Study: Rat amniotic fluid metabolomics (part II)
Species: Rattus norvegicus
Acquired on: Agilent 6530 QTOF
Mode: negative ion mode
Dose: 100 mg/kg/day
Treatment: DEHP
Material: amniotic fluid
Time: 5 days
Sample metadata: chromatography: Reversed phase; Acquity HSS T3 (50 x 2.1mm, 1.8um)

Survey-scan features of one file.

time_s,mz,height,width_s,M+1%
87,400.111,2.9e3,6,-
87,245.065,1.6e3,11,-
87,129.022,1.5e3,13,-
87,401.121,1.2e3,5,-
87,214.075,1.0e3,6,-
87,244.068,1.0e3,10,-
87,333.987,9.5e2,13,-
87,145.058,3.2e3,4,-
87,173.014,1.3e3,4,-
87,482.163,9.7e2,4,-
87,341.115,9.5e2,4,-
88,353.077,1.7e3,11,-
88,402.112,1.7e3,5,-
88,201.057,1.5e3,9,-
88,164.836,1.4e3,15,-
88,270.078,1.3e3,2,-
88,268.075,1.2e3,15,-
88,220.991,1.1e3,5,-
88,498.210,1.0e3,10,-
88,284.167,1.0e3,4,-
88,202.073,8.8e2,9,-
88,265.989,3.8e3,11,-
88,445.187,3.6e3,11,-
88,481.163,3.6e3,9,31
88,377.150,3.1e3,10,-
88,360.099,2.1e3,10,-
88,256.033,1.8e3,4,-
88,446.194,1.8e3,9,-
88,352.076,1.4e3,10,-
88,88.041,1.4e3,4,-
88,574.286,1.3e3,9,31
88,305.051,1.3e3,10,-
88,252.019,1.1e3,6,-
88,317.025,9.2e2,9,-
88,261.180,9.2e2,5,-
88,477.106,9.2e2,5,-
88,170.873,9.1e2,13,-
88,547.534,8.6e2,5,-
89,345.134,3.6e3,10,-
89,445.189,3.5e3,5,-
89,257.957,3.3e3,12,-
89,361.106,3.3e3,10,-
89,358.161,3.0e3,11,-
89,377.152,2.8e3,5,-
89,413.120,1.9e3,10,-
89,338.181,1.8e3,6,-
89,242.099,1.7e3,10,-
89,334.050,1.5e3,13,-
89,404.112,1.3e3,8,-
89,311.147,1.2e3,6,-
89,319.030,1.1e3,10,-
89,267.984,1.1e3,7,-
89,452.211,1.1e3,9,-
89,227.069,3.0e3,13,-
89,351.146,2.9e3,6,-
89,350.070,2.3e3,10,-
89,304.089,2.3e3,13,-
89,257.081,1.8e3,7,-
89,383.110,1.6e3,7,-
89,403.103,1.6e3,9,-
89,312.008,1.5e3,16,-
89,375.168,1.2e3,8,-
89,176.092,1.2e3,10,-
89,256.957,1.1e3,11,-
89,386.072,9.0e2,13,-
90,303.051,3.1e3,8,-
90,207.051,1.4e3,61,-
90,406.105,1.3e3,10,-
90,156.914,1.7e3,25,-
90,194.927,1.5e3,18,-
91,283.103,2.4e3,10,-
91,328.033,1.8e3,14,-
91,318.012,1.6e3,13,-
91,174.076,1.3e3,8,-
91,199.028,1.3e3,9,-
91,267.987,1.2e3,8,-
91,362.108,9.2e2,9,-
92,335.099,9.7e2,4,-
92,199.076,2.4e3,10,-
92,276.016,1.7e3,13,-
92,143.035,1.1e3,13,-
93,242.096,1.7e3,3,-
93,436.240,1.5e3,9,-
93,430.223,1.2e3,9,-
93,351.149,3.2e3,10,-
93,205.034,2.3e3,5,-
93,240.063,2.2e3,5,-
93,190.049,1.9e3,4,-
93,159.029,1.9e3,4,-
93,402.109,1.6e3,6,-
93,318.017,1.6e3,11,-
93,967.004,1.3e3,52,-
93,578.287,1.2e3,9,-
93,333.053,1.2e3,10,-
93,59.015,8.7e2,6,-
94,149.042,3.2e3,11,-
94,190.044,2.2e3,7,-
94,353.073,1.8e3,4,-
94,404.108,1.2e3,3,-
94,252.021,1.1e3,3,-
94,403.165,1.1e3,2,-
94,319.023,9.5e2,4,-
94,982.988,2.5e3,6,-
94,324.103,1.9e3,14,21
94,313.099,1.8e3,7,-
94,333.050,1.6e3,5,-
95,318.086,2.3e3,12,-
95,239.015,1.4e3,14,-
95,329.092,9.3e2,8,-
95,229.068,3.3e3,4,-
95,145.059,2.0e3,3,-
95,165.038,1.9e3,12,-
96,162.996,1.8e3,4,-
96,269.085,1.7e3,8,-
96,331.118,1.3e3,8,-
97,264.046,1.7e3,7,-
97,331.113,1.4e3,11,-
98,178.976,8.9e2,10,-
98,190.928,9.9e2,13,-
99,201.039,1.1e3,7,-
99,238.888,9.1e2,10,-
99,128.053,2.8e3,10,-
99,197.046,2.4e3,4,-
100,208.971,2.0e3,21,-
100,142.050,2.0e3,4,-
100,205.839,9.9e2,12,-
100,187.024,1.1e3,6,-
100,235.927,1.0e3,5,-
101,248.898,9.8e2,5,-
101,180.907,9.7e2,11,-
101,203.054,1.8e3,4,-
101,218.981,1.1e3,11,-
101,166.929,1.1e3,22,-
101,207.836,1.0e3,37,-
101,170.943,8.6e2,16,-
102,207.930,9.3e2,14,-
102,186.929,2.1e3,30,-
104,283.101,1.2e3,3,-
104,221.072,9.1e2,7,-
105,219.077,1.9e3,10,-
105,229.068,1.2e3,4,-
105,357.119,1.0e3,4,-
106,356.121,4.0e3,7,-
106,412.148,2.6e3,4,-
106,87.009,1.4e3,6,-
106,213.040,8.8e2,7,-
106,303.065,4.0e3,6,-
106,305.060,1.5e3,5,-
107,131.036,2.9e3,10,-
107,427.141,2.8e3,4,-
107,218.986,9.8e2,9,-
107,131.034,2.3e3,5,-
107,325.033,1.0e3,6,-
108,216.908,8.8e2,4,-
109,144.066,2.4e3,5,-
109,335.062,1.9e3,5,-
109,282.083,8.8e2,4,-
109,387.022,8.8e2,7,-
109,285.986,8.4e2,7,-
109,285.916,1.7e3,6,-
109,290.001,1.5e3,7,-
109,305.049,1.5e3,4,-
110,296.017,1.8e3,6,-
110,248.901,1.0e3,14,-
110,357.987,9.8e2,8,-
110,196.020,1.7e3,6,-
110,219.999,1.6e3,7,-
110,340.106,1.1e3,7,-
110,287.913,1.1e3,7,-
110,343.077,1.1e3,5,-
111,279.991,3.1e3,7,-
111,272.058,1.6e3,7,-
111,256.035,8.9e2,7,-
111,292.138,8.8e2,7,-
113,248.899,1.5e3,16,-
114,226.919,1.9e3,36,-
115,248.961,1.5e3,29,-
115,145.930,8.8e2,25,-
115,208.972,1.7e3,4,-
115,232.924,1.2e3,4,-
116,148.980,1.1e3,17,-
118,235.922,8.8e2,3,-
118,210.077,9.1e2,8,-
119,207.931,1.1e3,35,-
119,201.037,1.1e3,21,-
120,102.957,2.2e3,31,-
120,190.928,1.3e3,34,-
121,242.943,3.2e3,45,-
121,277.086,2.5e3,9,16
121,310.933,1.1e3,16,-
121,146.939,8.6e2,18,-
122,142.050,8.9e2,6,-
122,131.035,3.0e3,5,-
122,232.920,1.4e3,8,-
122,130.963,8.6e2,31,-
123,203.051,1.0e3,5,-
123,197.022,1.5e3,32,-
123,203.007,1.5e3,12,-
123,199.026,9.8e2,15,-
124,213.037,1.2e3,5,-
124,127.040,8.7e2,5,-
124,147.065,1.2e3,13,-
124,87.009,9.4e2,5,-
125,178.977,1.2e3,15,-
125,331.064,1.7e3,5,-
126,177.023,2.5e3,5,-
126,251.017,1.4e3,3,-
126,240.914,8.9e2,11,-
126,163.051,9.1e2,4,-
127,141.016,1.7e3,7,-
127,178.979,1.0e3,3,-
127,234.985,1.9e3,10,-
128,209.063,1.2e3,7,-
128,267.095,8.7e2,8,-
129,253.069,3.9e3,11,-
129,269.087,1.3e3,27,-
129,71.051,1.3e3,12,-
129,265.033,1.1e3,5,-
129,240.910,9.2e2,6,-
130,275.065,3.0e3,9,21
130,295.102,2.6e3,12,-
130,265.037,9.6e2,7,-
130,190.051,2.8e3,10,-
130,216.087,1.2e3,8,-
131,373.125,1.5e3,5,-
131,201.036,1.1e3,18,-
131,133.050,9.6e2,11,-
131,227.054,3.0e3,15,-
131,293.054,1.8e3,6,-
131,251.015,1.7e3,11,-
132,244.998,2.8e3,15,-
132,248.963,1.4e3,15,-
133,312.986,1.2e3,13,-
134,204.087,9.8e2,11,-
135,433.122,1.1e3,11,-
135,433.126,1.1e3,7,-
135,401.112,1.1e3,6,-
136,234.985,1.4e3,4,-
136,243.135,8.6e2,13,-
136,304.913,9.6e2,9,-
137,68.996,9.4e2,14,-
137,145.931,9.1e2,25,-
137,136.863,9.0e2,15,-
138,310.934,1.1e3,20,-
139,226.917,1.4e3,9,-
140,166.925,1.3e3,8,-
141,277.084,3.0e3,4,-
141,232.920,1.3e3,9,-
142,180.972,2.2e3,48,-
142,218.985,1.3e3,4,-
142,164.939,3.4e3,3,-
142,140.986,2.9e3,55,-
143,276.083,1.9e3,10,-
143,332.077,1.8e3,3,-
144,275.054,3.4e3,5,-
144,291.941,2.2e3,10,-
144,116.071,9.4e2,12,-
144,310.001,1.3e3,11,-
145,147.012,4.0e3,4,-
145,290.017,2.8e3,10,-
145,404.157,2.0e3,3,-
145,239.079,1.3e3,6,-
145,218.101,1.0e3,9,-
145,289.944,3.3e3,10,-
145,99.009,2.4e3,10,-
145,487.102,2.1e3,5,25
145,405.076,1.0e3,6,-
146,668.148,1.4e3,3,-
146,292.014,9.5e2,10,-
146,358.001,9.2e2,11,-
147,131.035,3.8e3,8,-
147,472.071,1.3e3,8,-
147,262.058,1.2e3,8,-
147,474.073,1.1e3,9,-
147,345.136,1.1e3,8,-
147,293.053,9.6e2,9,-
147,338.042,8.7e2,4,-
147,421.045,2.1e3,9,28
147,428.069,1.6e3,8,-
147,606.177,1.5e3,7,-
147,787.224,1.3e3,7,53
147,286.002,1.2e3,9,-
147,422.153,1.1e3,6,-
147,554.167,9.1e2,7,-
148,710.224,3.1e3,7,51
148,420.046,2.0e3,9,-
148,87.046,1.7e3,8,-
148,299.973,1.4e3,10,-
148,267.095,1.1e3,4,-
148,191.015,3.7e3,15,-
148,429.075,3.3e3,9,31
148,403.074,2.4e3,8,-
148,471.075,2.3e3,4,-
148,719.236,2.0e3,7,56
148,549.142,1.6e3,6,47
148,589.154,1.5e3,6,-
148,590.143,1.4e3,6,-
148,202.046,1.2e3,7,-
148,210.076,1.2e3,7,-
148,725.255,8.6e2,7,61
149,481.090,3.8e3,9,27
149,470.081,2.5e3,7,-
149,418.039,2.1e3,7,-
149,409.091,2.0e3,8,24
149,668.153,1.3e3,7,38
149,326.124,9.5e2,9,-
149,591.148,9.2e2,7,-
149,200.048,3.4e3,7,-
149,351.998,1.9e3,10,-
149,446.137,1.5e3,8,-
149,477.076,9.4e2,10,-
149,658.124,8.5e2,8,-
150,248.113,9.1e2,9,-
150,235.072,2.4e3,9,-
150,461.177,1.8e3,5,24
150,234.063,1.0e3,10,-
150,411.087,8.7e2,6,-
151,296.099,2.7e3,6,-
151,237.067,1.9e3,9,-
151,334.072,1.6e3,4,-
151,145.054,8.5e2,19,-
152,332.076,2.2e3,4,-
152,141.015,1.4e3,3,-
152,368.034,1.4e3,11,-
152,327.092,8.9e2,8,-
152,362.017,2.6e3,11,19
153,276.086,1.4e3,4,-
153,207.051,1.3e3,40,-
154,178.977,1.3e3,8,-
154,146.982,1.8e3,26,-
154,597.184,1.2e3,5,-
154,207.930,1.0e3,3,-
155,218.985,1.2e3,3,-
157,166.928,1.0e3,5,-
157,256.956,9.7e2,10,-
157,219.077,9.6e2,10,-
158,317.063,1.3e3,5,-
158,317.066,1.2e3,12,-
159,157.011,2.3e3,36,-
159,248.961,1.7e3,33,-
160,226.919,1.2e3,21,-
162,310.931,1.6e3,27,-
162,225.078,1.2e3,3,-
163,304.913,1.2e3,13,-
164,164.936,3.8e3,29,-
164,232.919,1.8e3,25,-
164,300.900,9.2e2,17,-
165,241.082,2.0e3,6,-
165,235.924,9.2e2,14,-
166,104.954,9.5e2,15,-
166,191.020,1.9e3,12,-
166,232.917,1.2e3,5,-
167,197.022,1.5e3,27,-
167,199.026,8.9e2,12,-
167,982.990,1.7e3,3,-
167,186.929,1.0e3,20,-
167,957.969,9.9e2,16,-
168,284.054,1.4e3,5,-
168,217.030,1.2e3,16,-
168,331.094,9.8e2,3,-
170,218.980,1.1e3,14,-
170,217.032,9.8e2,10,-
172,130.962,1.0e3,28,-
172,161.075,8.8e2,5,-
172,185.043,3.3e3,13,-
172,207.931,1.2e3,22,-
172,73.030,1.0e3,4,-
172,247.014,8.9e2,14,-
173,102.957,2.2e3,34,-
174,161.079,1.5e3,3,-
175,232.916,1.6e3,5,-
177,145.930,8.8e2,15,-
177,226.918,9.3e2,11,-
178,146.938,9.4e2,28,-
179,240.978,1.6e3,6,-
179,230.953,1.3e3,7,-
180,281.107,1.9e3,9,-
180,87.046,9.9e2,9,-
180,368.971,9.9e2,2,-
181,248.959,1.1e3,13,-
181,285.004,8.6e2,6,-
183,207.050,1.1e3,20,-
184,164.932,2.8e3,15,-
184,225.085,1.7e3,3,-
186,330.116,3.1e3,15,20
186,178.975,8.5e2,4,-
188,318.030,1.1e3,5,-
189,484.036,9.4e2,22,-
189,370.045,1.0e3,22,-
189,221.110,1.0e3,10,-
190,459.384,1.3e3,6,-
190,307.999,9.2e2,7,-
190,406.021,1.1e3,21,-
190,349.064,1.0e3,15,-
191,344.048,2.8e3,21,-
191,358.150,1.2e3,6,-
191,219.239,1.5e3,6,-
192,414.087,1.9e3,7,-
192,308.085,1.1e3,10,-
193,346.043,1.1e3,13,-
